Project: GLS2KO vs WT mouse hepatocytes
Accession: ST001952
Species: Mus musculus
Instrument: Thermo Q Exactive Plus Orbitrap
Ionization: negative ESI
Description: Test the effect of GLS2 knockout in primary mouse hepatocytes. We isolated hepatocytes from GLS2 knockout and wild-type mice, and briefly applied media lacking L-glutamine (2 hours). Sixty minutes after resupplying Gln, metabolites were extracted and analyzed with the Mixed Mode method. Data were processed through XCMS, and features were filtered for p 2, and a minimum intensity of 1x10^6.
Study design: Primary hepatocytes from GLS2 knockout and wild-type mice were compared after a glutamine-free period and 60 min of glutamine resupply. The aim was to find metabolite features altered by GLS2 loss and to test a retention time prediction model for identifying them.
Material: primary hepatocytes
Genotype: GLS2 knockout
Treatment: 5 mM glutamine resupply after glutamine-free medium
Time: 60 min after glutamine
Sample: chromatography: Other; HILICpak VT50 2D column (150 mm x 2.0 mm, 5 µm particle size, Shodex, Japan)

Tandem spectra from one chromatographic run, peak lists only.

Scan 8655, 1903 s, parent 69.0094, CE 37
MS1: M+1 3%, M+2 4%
69.009 (999)

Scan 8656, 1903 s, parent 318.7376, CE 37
72.105 (26)
102.101 (19)
106.015 (18)
126.905 (272)
318.738 (999)

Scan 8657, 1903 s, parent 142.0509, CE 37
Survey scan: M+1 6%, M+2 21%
66.716 (999)

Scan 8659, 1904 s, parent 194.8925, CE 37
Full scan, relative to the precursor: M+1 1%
126.905 (999)
194.893 (24)

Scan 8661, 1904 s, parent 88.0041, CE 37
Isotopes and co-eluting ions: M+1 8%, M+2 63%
63.027 (999)
83.254 (742)

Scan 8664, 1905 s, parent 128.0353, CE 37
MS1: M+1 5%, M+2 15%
56.699 (90)
72.345 (157)
115.129 (85)
119.359 (74)
128.035 (999)

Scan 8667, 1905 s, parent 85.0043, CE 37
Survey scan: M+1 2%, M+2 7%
57.993 (61)
72.228 (24)
85.004 (999)

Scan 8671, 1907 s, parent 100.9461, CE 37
73.994 (8)
78.083 (9)
84.951 (18)
100.946 (999)

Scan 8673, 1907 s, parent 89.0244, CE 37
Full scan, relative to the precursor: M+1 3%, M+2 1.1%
53.155 (29)
59.785 (29)
61.295 (35)
63.260 (33)
72.085 (40)
72.089 (64)
89.024 (999)

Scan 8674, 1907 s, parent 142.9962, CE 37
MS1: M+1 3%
59.967 (38)
74.020 (39)
75.009 (999)

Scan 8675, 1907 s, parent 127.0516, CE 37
126.905 (999)

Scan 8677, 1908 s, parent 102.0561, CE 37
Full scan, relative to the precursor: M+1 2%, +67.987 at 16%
71.982 (857)
81.658 (226)
97.674 (218)
102.056 (999)

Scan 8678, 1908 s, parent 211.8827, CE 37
51.715 (38)
72.571 (40)
82.670 (44)
84.401 (38)
93.919 (38)
126.905 (999)
137.253 (34)
211.883 (37)

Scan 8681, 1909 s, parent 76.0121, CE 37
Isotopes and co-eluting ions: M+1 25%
52.293 (77)
66.489 (83)
72.948 (122)
76.012 (999)

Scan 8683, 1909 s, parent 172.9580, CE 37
75.009 (999)
154.947 (330)

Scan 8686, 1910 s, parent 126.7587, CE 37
126.905 (999)

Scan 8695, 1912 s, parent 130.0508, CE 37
50.748 (974)
68.171 (707)
71.115 (680)
87.463 (771)
94.323 (705)
109.774 (999)

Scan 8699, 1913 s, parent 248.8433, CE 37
98.949 (999)
112.986 (860)
126.905 (89)
248.844 (102)

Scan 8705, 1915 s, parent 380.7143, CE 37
126.905 (999)
380.715 (131)

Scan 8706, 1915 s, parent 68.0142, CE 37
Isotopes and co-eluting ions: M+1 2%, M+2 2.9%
50.003 (940)
52.626 (49)
61.440 (44)
65.692 (49)
68.014 (999)

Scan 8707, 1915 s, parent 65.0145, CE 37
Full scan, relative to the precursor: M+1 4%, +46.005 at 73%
52.765 (24)
65.015 (999)

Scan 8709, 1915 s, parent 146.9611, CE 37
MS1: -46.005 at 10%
58.701 (674)
61.251 (674)
67.653 (745)
72.353 (850)
72.356 (999)
75.750 (763)
82.741 (708)
126.186 (591)

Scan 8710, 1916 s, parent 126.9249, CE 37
126.905 (999)
127.048 (7)

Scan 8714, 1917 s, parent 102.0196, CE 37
67.319 (860)
72.547 (999)
85.356 (811)

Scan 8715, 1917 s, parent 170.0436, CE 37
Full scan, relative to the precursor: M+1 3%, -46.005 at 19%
78.000 (72)
102.056 (999)
132.896 (61)
136.158 (75)

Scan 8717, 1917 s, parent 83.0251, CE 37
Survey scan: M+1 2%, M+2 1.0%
72.370 (55)
79.150 (38)
83.025 (999)

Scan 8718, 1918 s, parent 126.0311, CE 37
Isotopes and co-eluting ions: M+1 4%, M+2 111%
63.764 (400)
82.049 (379)
121.693 (399)
124.337 (371)
126.031 (999)

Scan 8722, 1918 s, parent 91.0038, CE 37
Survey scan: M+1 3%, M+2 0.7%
67.281 (528)
72.811 (999)
81.380 (532)
85.599 (500)

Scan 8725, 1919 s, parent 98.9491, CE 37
82.954 (36)
98.949 (999)

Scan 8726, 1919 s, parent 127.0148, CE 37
126.905 (999)
